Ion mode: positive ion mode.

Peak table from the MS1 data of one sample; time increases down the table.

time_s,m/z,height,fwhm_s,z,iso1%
975,678.262,3.9e1,17,-,-
975,622.627,1.0e2,8,-,-
975,449.379,9.8e1,24,-,-
975,648.631,9.2e1,11,1,53
975,435.368,8.6e1,15,-,-
975,611.519,6.2e1,4,-,-
975,533.372,5.2e1,4,-,-
975,412.389,4.9e1,4,-,-
975,665.670,4.4e1,6,-,-
975,484.497,3.7e1,11,-,-
976,554.567,1.1e2,26,-,-
976,634.620,1.1e2,13,-,-
976,551.527,1.1e2,9,-,-
976,616.574,1.1e2,7,-,-
976,527.434,1.0e2,21,-,-
976,366.320,1.0e2,60,-,-
976,530.453,9.1e1,5,-,-
976,481.446,9.0e1,11,-,-
976,648.644,8.6e1,10,-,-
976,593.584,7.9e1,6,-,-
976,427.386,7.1e1,9,-,-
976,448.377,7.1e1,5,-,-
976,381.328,4.6e1,10,-,-
976,322.297,4.3e1,13,-,-
976,186.984,4.3e1,16,-,-
976,431.332,3.2e1,5,-,-
976,563.520,1.1e2,5,-,-
976,505.444,1.0e2,6,-,-
976,549.500,9.6e1,4,-,-
976,598.514,8.4e1,8,-,-
976,479.421,8.4e1,5,-,-
976,553.543,7.8e1,4,-,-
976,516.452,6.6e1,4,-,-
976,476.414,6.4e1,9,-,-
976,654.581,6.1e1,4,-,-
976,367.314,6.1e1,7,-,-
976,433.359,5.5e1,3,-,-
976,103.958,5.1e1,48,-,-
976,667.578,5.0e1,5,-,-
976,726.632,4.3e1,7,-,-
977,591.550,1.0e2,4,-,-
977,577.545,1.0e2,10,-,-
977,391.295,9.0e1,4,-,-
977,499.407,8.5e1,4,-,-
977,509.476,8.3e1,3,-,-
977,659.535,7.6e1,4,-,-
977,609.614,5.7e1,5,-,-
977,547.389,5.4e1,4,-,-
977,217.104,4.9e1,4,-,-
977,395.345,4.8e1,13,-,-
977,419.329,4.7e1,3,-,-
977,381.320,4.3e1,5,-,-
977,215.128,4.2e1,16,-,-
977,740.652,4.2e1,4,-,-
977,684.212,3.8e1,4,-,-
977,557.460,1.0e2,13,-,-
977,533.472,9.2e1,7,-,-
977,605.575,8.3e1,5,-,-
977,746.580,7.6e1,8,-,-
977,394.344,7.1e1,16,-,-
977,569.576,5.4e1,9,-,-
977,149.025,5.2e1,20,-,-
977,688.530,5.2e1,4,-,-
977,700.689,3.0e1,3,-,-
978,437.378,1.0e2,16,-,-
978,465.411,8.0e1,8,-,-
978,146.983,7.6e1,92,-,-
978,429.313,6.1e1,3,-,-
978,143.961,5.3e1,12,-,-
978,444.343,4.6e1,6,-,-
978,564.434,3.9e1,3,-,-
978,513.419,1.1e2,10,1,53
978,532.469,1.1e2,8,-,-
978,642.213,9.2e1,4,1,55
978,436.383,9.1e1,17,-,-
978,607.578,9.1e1,3,-,-
978,559.476,8.9e1,5,-,-
978,475.395,8.9e1,11,-,-
978,684.601,8.7e1,9,-,-
978,596.608,8.5e1,11,-,-
978,493.445,8.1e1,6,-,-
978,630.588,7.8e1,4,-,-
978,504.446,7.4e1,4,-,-
978,583.481,6.7e1,5,-,-
978,644.221,5.5e1,5,-,-
978,603.486,4.6e1,5,-,-
978,458.362,4.6e1,7,-,-
978,611.187,3.3e1,11,-,-
979,485.391,1.1e2,8,-,-
979,490.427,8.1e1,11,-,-
979,662.652,7.6e1,13,-,-
979,141.962,6.1e1,13,-,-
979,471.365,5.8e1,8,-,-
979,402.296,4.6e1,10,-,-
979,744.583,4.3e1,6,-,-
979,338.342,4.3e1,9,-,-
979,420.360,4.2e1,5,-,-
979,445.322,1.2e2,4,-,-
979,574.532,1.1e2,6,-,-
979,273.169,8.4e1,42,-,-
